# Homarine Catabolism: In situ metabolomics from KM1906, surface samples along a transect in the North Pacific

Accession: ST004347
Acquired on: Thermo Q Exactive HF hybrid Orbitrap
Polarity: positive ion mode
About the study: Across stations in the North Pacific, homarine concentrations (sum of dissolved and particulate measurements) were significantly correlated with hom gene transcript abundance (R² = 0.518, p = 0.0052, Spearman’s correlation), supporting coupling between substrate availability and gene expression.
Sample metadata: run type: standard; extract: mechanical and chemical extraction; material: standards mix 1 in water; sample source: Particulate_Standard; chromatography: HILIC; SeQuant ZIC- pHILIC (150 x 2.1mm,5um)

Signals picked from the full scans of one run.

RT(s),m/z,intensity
99,121.101,2.8e4
99,330.264,2.2e4
100,220.100,8.7e4
100,211.170,2.6e4
100,234.134,2.4e4
100,173.081,2.3e4
100,163.148,2.2e4
100,137.096,2.0e4
100,88.051,2.0e4
100,239.128,2.0e4
101,217.107,6.2e4
101,183.138,3.2e4
101,169.086,2.8e4
101,218.103,2.7e4
101,197.154,2.6e4
101,205.086,2.3e4
101,276.159,2.2e4
102,431.087,5.7e4
102,299.062,3.9e4
102,116.053,2.2e4
102,227.164,2.1e4
102,211.097,2.0e4
102,227.313,1.9e4
103,300.094,1.0e5
103,160.133,8.4e4
103,144.138,7.6e4
103,476.145,6.2e4
103,209.154,5.3e4
103,204.087,4.2e4
103,123.081,4.0e4
103,123.117,3.4e4
103,365.998,2.4e4
103,251.185,2.2e4
103,119.086,1.9e4
103,151.112,1.9e4
103,289.075,1.9e4
104,283.067,1.0e5
104,133.032,9.5e4
104,188.111,6.2e4
104,151.042,4.2e4
104,344.120,3.7e4
104,229.199,3.5e4
104,321.023,3.1e4
104,130.123,3.0e4
104,141.091,3.0e4
104,105.037,2.7e4
104,304.248,2.4e4
104,386.131,2.4e4
104,294.191,2.3e4
104,84.045,2.1e4
104,211.133,1.9e4
104,157.086,1.9e4
105,114.055,2.2e4
105,275.278,2.0e4
106,307.097,3.3e4
107,178.090,8.1e4
107,183.102,3.5e4
108,262.238,2.7e4
108,176.092,2.6e4
108,150.092,2.6e4
108,182.118,2.0e4
109,96.045,7.6e4
109,96.056,6.0e4
109,369.135,5.7e4
109,120.056,5.6e4
109,107.061,5.3e4
109,103.055,3.2e4
109,144.081,3.0e4
109,159.022,2.8e4
109,97.051,2.2e4
109,117.103,2.2e4
109,150.128,2.2e4
109,153.128,2.1e4
109,592.460,1.9e4
110,85.052,5.3e4
110,104.053,3.8e4
110,121.065,3.6e4
110,216.196,3.2e4
110,84.056,3.2e4
110,111.067,3.1e4
110,70.041,2.5e4
110,108.045,2.4e4
110,113.071,2.1e4
111,147.048,8.1e4
111,281.096,4.3e4
111,260.151,3.0e4
111,146.081,3.0e4
111,474.894,2.7e4
111,229.073,2.1e4
111,106.066,2.1e4
111,230.916,2.0e4
112,290.252,2.7e4
112,252.072,2.5e4
112,246.243,2.5e4
112,90.056,2.4e4
112,183.010,2.3e4
112,334.311,2.3e4
112,388.255,2.1e4
112,135.102,9.1e4
112,157.123,1.9e4
